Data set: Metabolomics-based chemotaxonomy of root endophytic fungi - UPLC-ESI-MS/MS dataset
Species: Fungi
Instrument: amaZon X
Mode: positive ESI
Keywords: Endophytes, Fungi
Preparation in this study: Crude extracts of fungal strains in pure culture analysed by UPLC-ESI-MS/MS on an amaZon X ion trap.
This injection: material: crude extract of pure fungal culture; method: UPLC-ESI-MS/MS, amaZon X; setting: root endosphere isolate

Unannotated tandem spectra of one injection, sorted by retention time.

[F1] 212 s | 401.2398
125.1151 / 166
129.9905 / 282
133.0869 / 999
145.0053 / 959
145.1336 / 274
147.1375 / 312
171.0516 / 177
176.9601 / 286
194.9328 / 226
200.9917 / 163
207.1134 / 216
214.8349 / 221
215.0433 / 549
221.1073 / 180
225.8969 / 279
239.1130 / 345
252.1716 / 282
265.0219 / 311
289.1156 / 339
294.0215 / 259
294.6799 / 214
295.1450 / 331
310.0861 / 280
313.0063 / 218
313.2712 / 362
315.0228 / 275
339.1939 / 141
343.1171 / 191
353.2405 / 160
357.0973 / 687
364.3197 / 332
367.1465 / 156
370.9593 / 164
373.8339 / 230
382.7732 / 145
383.3153 / 960

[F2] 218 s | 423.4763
240.9280 / 118
253.1479 / 313
274.0841 / 145
298.1467 / 154
304.9280 / 225
309.0344 / 365
310.1221 / 999
311.1461 / 148
313.1974 / 519
322.9891 / 124
325.3344 / 177
332.9594 / 248
334.9902 / 115
336.1179 / 395
342.8349 / 168
350.1142 / 134
354.8387 / 241
355.9617 / 204
364.0240 / 189
365.2719 / 333
369.3655 / 380
378.0843 / 245
379.1254 / 691
386.0743 / 180
387.1525 / 210
390.9280 / 265
392.1157 / 348
393.1466 / 182
398.8289 / 305
400.7656 / 154
401.7089 / 152
402.9425 / 146
403.9620 / 315
405.0175 / 769
407.1170 / 179
407.3067 / 334

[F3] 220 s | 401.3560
133.0683 / 999
134.0858 / 212
145.0227 / 702
157.0846 / 96
163.0213 / 176
171.0538 / 121
172.1468 / 216
176.8388 / 458
177.1176 / 201
177.9591 / 176
189.0233 / 253
195.0657 / 298
207.0249 / 517
218.9595 / 92
220.9685 / 204
225.1154 / 152
233.1487 / 222
239.1468 / 210
251.1391 / 451
252.1165 / 173
252.8976 / 661
256.8656 / 96
259.1468 / 168
295.2430 / 305
303.0844 / 137
313.0287 / 543
313.2100 / 231
325.1779 / 101
339.2096 / 142
350.9595 / 153
355.0222 / 121
355.9905 / 156
356.8290 / 220
357.1767 / 634
358.2094 / 135
383.0685 / 196

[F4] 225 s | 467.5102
213.1782 / 248
233.0220 / 319
253.7691 / 228
271.9905 / 203
302.0530 / 158
305.2088 / 174
309.0222 / 662
312.9594 / 398
322.1790 / 154
332.1741 / 629
333.9900 / 216
335.0842 / 291
340.2406 / 224
353.0247 / 349
353.2580 / 214
376.9297 / 259
377.3354 / 200
408.6817 / 223
409.0851 / 287
417.8655 / 331
421.2093 / 265
423.1537 / 999
423.3650 / 335
429.9942 / 180
432.0256 / 179
435.3805 / 283
443.0847 / 423
446.2647 / 572
446.9907 / 289
447.9687 / 309
449.0863 / 420
449.4054 / 166
450.1068 / 459
452.1816 / 207
455.4600 / 214
465.7068 / 350

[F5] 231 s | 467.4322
153.0530 / 70
155.1469 / 115
187.0532 / 152
224.8033 / 85
271.9117 / 194
276.9904 / 222
279.0532 / 81
294.2094 / 73
313.0525 / 132
317.2294 / 145
317.9285 / 74
332.0637 / 290
334.9292 / 298
336.1779 / 69
352.8034 / 106
360.1262 / 163
361.0846 / 213
362.8965 / 72
374.1469 / 96
379.2172 / 208
385.0538 / 102
386.3967 / 97
395.3657 / 109
402.0711 / 222
404.0834 / 90
405.1105 / 164
406.2173 / 152
420.9906 / 75
423.1218 / 999
423.4413 / 67
424.2242 / 296
432.1484 / 250
434.9987 / 357
447.4593 / 195
448.0165 / 258
449.0758 / 302

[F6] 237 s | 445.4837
131.0593 / 210
133.0626 / 620
145.0822 / 726
162.9593 / 121
171.1749 / 177
177.0586 / 989
178.0379 / 294
189.0662 / 692
195.1250 / 528
207.0721 / 368
215.0291 / 408
215.1499 / 122
220.9011 / 169
221.1789 / 197
224.8029 / 111
234.0734 / 318
239.0908 / 704
251.1340 / 921
255.9281 / 175
269.0217 / 136
283.1005 / 413
295.0952 / 845
296.1074 / 186
310.0880 / 374
313.1591 / 265
339.1249 / 398
357.1627 / 999
370.1469 / 106
385.0862 / 115
401.1200 / 776
401.2657 / 128
422.9594 / 205
423.4450 / 189
427.1860 / 426
428.1975 / 343
429.2205 / 127

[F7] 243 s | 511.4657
166.9909 / 73
168.9280 / 126
214.9720 / 229
251.0844 / 59
273.1155 / 95
276.8975 / 99
303.3344 / 71
310.2735 / 101
317.1011 / 244
328.0214 / 50
349.1157 / 114
381.1467 / 89
405.0245 / 241
405.2235 / 50
410.8031 / 93
423.2219 / 138
429.4584 / 53
437.2094 / 107
449.2063 / 83
453.8028 / 58
454.0915 / 49
463.7181 / 91
467.2096 / 999
468.2047 / 389
469.0525 / 186
469.7425 / 63
471.7414 / 90
477.0533 / 179
483.1153 / 61
492.2066 / 357
492.9026 / 164
493.1872 / 245
493.8500 / 148
494.1297 / 64
494.3413 / 54
495.0531 / 121

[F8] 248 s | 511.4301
216.1157 / 86
236.2094 / 73
249.9906 / 137
253.8967 / 111
259.0204 / 66
273.0549 / 183
308.9282 / 88
317.0236 / 249
347.0530 / 78
350.0216 / 98
361.0829 / 84
379.2103 / 121
380.2565 / 83
386.4592 / 135
392.9279 / 101
405.2587 / 230
420.0389 / 92
421.3356 / 97
422.9632 / 124
423.1668 / 171
426.9282 / 85
433.9437 / 77
435.4592 / 79
451.9918 / 91
453.9128 / 186
466.1470 / 85
467.1904 / 999
468.1547 / 74
468.4035 / 69
489.4305 / 111
490.3064 / 111
492.1261 / 577
493.0749 / 68
493.2881 / 196
495.0262 / 123
504.1469 / 76

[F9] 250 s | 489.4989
145.0315 / 594
171.0725 / 240
177.0631 / 938
177.9364 / 101
189.0918 / 310
195.0420 / 253
215.0932 / 380
221.0892 / 414
233.0891 / 121
239.0843 / 726
251.1452 / 273
260.9907 / 99
265.1352 / 124
283.1133 / 303
295.1046 / 557
313.0751 / 121
327.0068 / 232
327.2310 / 230
328.1469 / 77
339.1429 / 420
340.0881 / 131
383.1826 / 205
384.1289 / 88
401.1800 / 719
402.1676 / 97
427.2260 / 102
428.1662 / 85
430.0536 / 77
445.2269 / 999
446.1992 / 163
447.0257 / 100
469.9554 / 96
470.9792 / 575
471.2416 / 429
471.8815 / 123
473.1066 / 157

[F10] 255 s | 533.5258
171.0525 / 191
177.1132 / 696
189.0981 / 648
195.1371 / 346
215.0762 / 399
216.0586 / 125
219.0897 / 185
220.9145 / 168
239.0282 / 759
251.0281 / 427
252.0157 / 244
264.9145 / 172
265.0901 / 121
283.1883 / 436
295.1093 / 391
308.8671 / 101
309.3036 / 112
314.0948 / 236
339.0781 / 517
357.1526 / 213
383.1373 / 550
384.1495 / 109
388.9910 / 147
401.2508 / 375
402.2232 / 153
415.2745 / 297
445.2351 / 999
446.1512 / 191
455.2528 / 201
471.1534 / 142
489.3198 / 675
502.1783 / 234
514.9806 / 264
515.2301 / 294
516.8966 / 95
517.3350 / 101

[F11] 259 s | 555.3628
235.1467 / 46
289.0221 / 30
305.1284 / 24
335.8062 / 48
379.1158 / 53
405.1411 / 49
422.0954 / 999
423.0650 / 200
445.8658 / 28
448.8968 / 65
449.2321 / 47
464.0015 / 33
467.1437 / 23
470.5350 / 23
491.0784 / 58
492.0219 / 21
493.1840 / 73
510.1807 / 40
510.8969 / 52
511.2955 / 154
512.2211 / 87
516.5220 / 31
517.9624 / 46
523.7409 / 27
535.7748 / 40
535.9670 / 27
536.8668 / 35
537.1924 / 21
538.3657 / 23

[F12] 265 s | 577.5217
175.8390 / 154
176.7928 / 257
177.1120 / 545
187.9008 / 206
188.9793 / 442
195.1220 / 373
215.0941 / 434
221.0750 / 331
233.0479 / 176
239.0415 / 347
243.9904 / 219
251.0938 / 285
259.0855 / 718
276.2347 / 204
283.1429 / 524
295.1506 / 220
313.1471 / 167
327.1246 / 768
339.1333 / 486
357.8361 / 138
361.0844 / 135
383.1590 / 418
401.1489 / 138
445.2493 / 282
471.1036 / 448
489.3102 / 270
490.1612 / 157
505.7959 / 138
515.2480 / 234
530.2589 / 258
532.2017 / 196
533.2729 / 999
534.2637 / 284
554.0981 / 188
559.0485 / 198
559.2981 / 209

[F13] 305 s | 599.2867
211.0844 / 375
266.7413 / 353
325.9634 / 268
326.9948 / 909
358.9614 / 751
362.1623 / 328
383.7719 / 276
388.9903 / 194
440.0233 / 402
464.0848 / 218
493.3083 / 194
506.9297 / 258
523.0845 / 231
532.8654 / 221
537.3043 / 185
541.1013 / 250
552.9786 / 206
553.8675 / 269
555.1888 / 999
559.3237 / 517
560.2325 / 450
562.9046 / 374
565.9519 / 264
566.9614 / 426
567.9331 / 733
568.4304 / 330
569.0306 / 387
573.7212 / 225
574.6157 / 249
581.1832 / 324
581.4705 / 194
582.1008 / 611
582.3134 / 410
583.0890 / 461
583.7717 / 211
590.6790 / 296

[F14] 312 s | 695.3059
326.9980 / 859
327.9998 / 113
359.0149 / 999
360.0719 / 124
662.4788 / 42
662.9644 / 35

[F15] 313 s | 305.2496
233.0475 / 26
259.0349 / 24
260.9865 / 90
262.9722 / 421
264.0177 / 45
277.0393 / 999
278.0140 / 152
286.9739 / 89

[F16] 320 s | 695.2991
326.9973 / 973
328.0430 / 117
345.0101 / 38
358.9987 / 999
359.9714 / 115
360.1898 / 24
395.2687 / 31
416.0584 / 27
463.5530 / 21
592.9281 / 20
605.9100 / 34
631.8539 / 23
633.0914 / 37
637.0262 / 21
651.1165 / 27
652.0562 / 27
658.3780 / 32
659.0531 / 27
661.9250 / 58
662.5962 / 27
675.9158 / 24
678.8554 / 30

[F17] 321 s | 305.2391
206.9291 / 24
207.1949 / 22
249.0621 / 23
258.9930 / 80
260.9249 / 102
263.0091 / 493
263.9908 / 121
275.0654 / 27
276.9929 / 999
278.0192 / 113
286.9637 / 46

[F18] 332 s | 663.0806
341.0428 / 791
342.0302 / 271
343.0347 / 999
344.0160 / 209
345.0220 / 25

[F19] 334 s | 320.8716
261.0440 / 72
263.0335 / 63
272.0514 / 60
273.0470 / 58
277.0378 / 32
301.0220 / 999
302.0010 / 171
302.9896 / 27
303.9985 / 111
305.0050 / 33

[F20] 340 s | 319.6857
230.9797 / 32
261.0421 / 220
263.0118 / 108
271.9781 / 109
273.0072 / 136
277.0453 / 24
283.0042 / 39
291.0203 / 25
300.0446 / 20
300.9926 / 999
302.0197 / 194
303.0150 / 28
304.0038 / 106
305.1104 / 29

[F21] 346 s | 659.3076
338.9920 / 735
339.9951 / 475
340.9890 / 999
341.9462 / 122
343.0112 / 291
344.3844 / 26
392.9601 / 35
396.9305 / 32
416.2358 / 24
424.3343 / 25
455.6779 / 27
499.8030 / 22
526.1182 / 31
529.1467 / 42
530.0115 / 22
573.8081 / 27
574.8971 / 22
594.9215 / 27
595.9938 / 88
599.0408 / 35
608.2745 / 46
611.9562 / 38
612.8657 / 22
613.8118 / 27
613.9786 / 23
621.9748 / 76
624.0765 / 42
628.7718 / 23
636.5292 / 100
640.2008 / 163
640.7221 / 23
641.1011 / 64
641.3367 / 61
642.0334 / 39
643.0173 / 139
657.3813 / 25

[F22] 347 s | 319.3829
151.1155 / 21
218.1469 / 27
230.9621 / 28
243.1073 / 37
244.0467 / 22
248.9776 / 91
258.0786 / 57
260.9953 / 79
263.0197 / 52
265.0820 / 39
266.9610 / 39
272.0754 / 103
273.0226 / 74
273.8437 / 23
274.0463 / 49
274.9574 / 48
278.0390 / 29
283.1088 / 192
284.0222 / 21
287.9372 / 26
288.9793 / 87
290.0229 / 285
290.9337 / 58
299.9319 / 22
300.1185 / 46
301.0528 / 999
302.0605 / 134
302.9531 / 165
303.9364 / 157
304.8653 / 21
305.0890 / 34

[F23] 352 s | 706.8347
380.3439 / 64
381.3265 / 24
398.3534 / 383
399.3906 / 90
560.3779 / 999
561.3505 / 392
562.3591 / 84

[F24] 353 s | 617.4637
547.1055 / 405
548.0859 / 125
549.0921 / 56
575.0331 / 999
576.0143 / 286
577.0343 / 49
589.0762 / 26

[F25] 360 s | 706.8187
380.3328 / 72
398.3290 / 359
399.3609 / 118
560.3488 / 999
561.3120 / 274
561.5192 / 24
562.3109 / 84
687.9081 / 21
688.9173 / 31

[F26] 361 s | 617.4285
547.0777 / 344
548.0660 / 200
549.0777 / 64
575.0304 / 999
576.0209 / 338
576.9749 / 51
589.0524 / 32

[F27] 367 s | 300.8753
213.0067 / 27
240.9954 / 169
242.0250 / 237
243.0224 / 267
245.0372 / 24
256.0133 / 57
257.0197 / 41
258.0464 / 60
269.9764 / 26
271.0300 / 515
272.0100 / 999
273.0146 / 290
285.0476 / 20

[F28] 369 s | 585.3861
238.8342 / 23
323.0531 / 34
329.1154 / 28
353.1538 / 106
372.8663 / 30
453.0118 / 30
457.1959 / 25
479.1530 / 35
480.2241 / 37
485.2136 / 24
497.1596 / 29
498.0948 / 30
501.0677 / 26
508.4519 / 36
511.2028 / 32
513.3969 / 35
523.1575 / 44
524.2730 / 79
525.2635 / 999
526.2341 / 263
526.9053 / 27
527.2617 / 63
542.0979 / 41
542.8956 / 31
551.9917 / 26
554.0232 / 30
556.0980 / 85
558.3695 / 25
566.8772 / 68
568.1821 / 56
568.9756 / 170

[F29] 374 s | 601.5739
273.1118 / 119
335.2220 / 81
353.2081 / 210
354.2955 / 66
381.1676 / 137
399.1884 / 45
441.1886 / 459
442.2148 / 83
453.2624 / 58
455.2271 / 587
456.2541 / 194
469.2826 / 62
471.2245 / 306
472.1935 / 157
483.1960 / 149
485.1424 / 98
523.2623 / 393
524.1476 / 67
525.2119 / 110
527.2627 / 204
528.1865 / 54
531.1072 / 64
533.0343 / 641
541.2560 / 999
542.2203 / 164
543.2421 / 67
559.0010 / 259
559.9705 / 143
561.0129 / 150
569.2292 / 841
570.2344 / 311
571.1589 / 60
574.0108 / 69
583.2015 / 121
584.0972 / 103
584.9789 / 48

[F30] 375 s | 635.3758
301.0721 / 126
302.1271 / 23
315.0468 / 80
329.0167 / 20
357.1069 / 199
358.0521 / 29
487.1199 / 27
505.0797 / 57
519.1054 / 32
529.1035 / 64
531.1124 / 29
533.0718 / 999
534.0797 / 314
535.0254 / 35
547.0991 / 286
548.0933 / 101
557.0519 / 44
573.1395 / 53
574.1176 / 20
575.0614 / 759
576.0475 / 265
577.1158 / 39
589.0247 / 54
590.0332 / 30
592.5959 / 34
593.0189 / 466
594.0103 / 108
598.9907 / 68
600.0110 / 21
607.0446 / 45
617.0399 / 695
618.0172 / 230
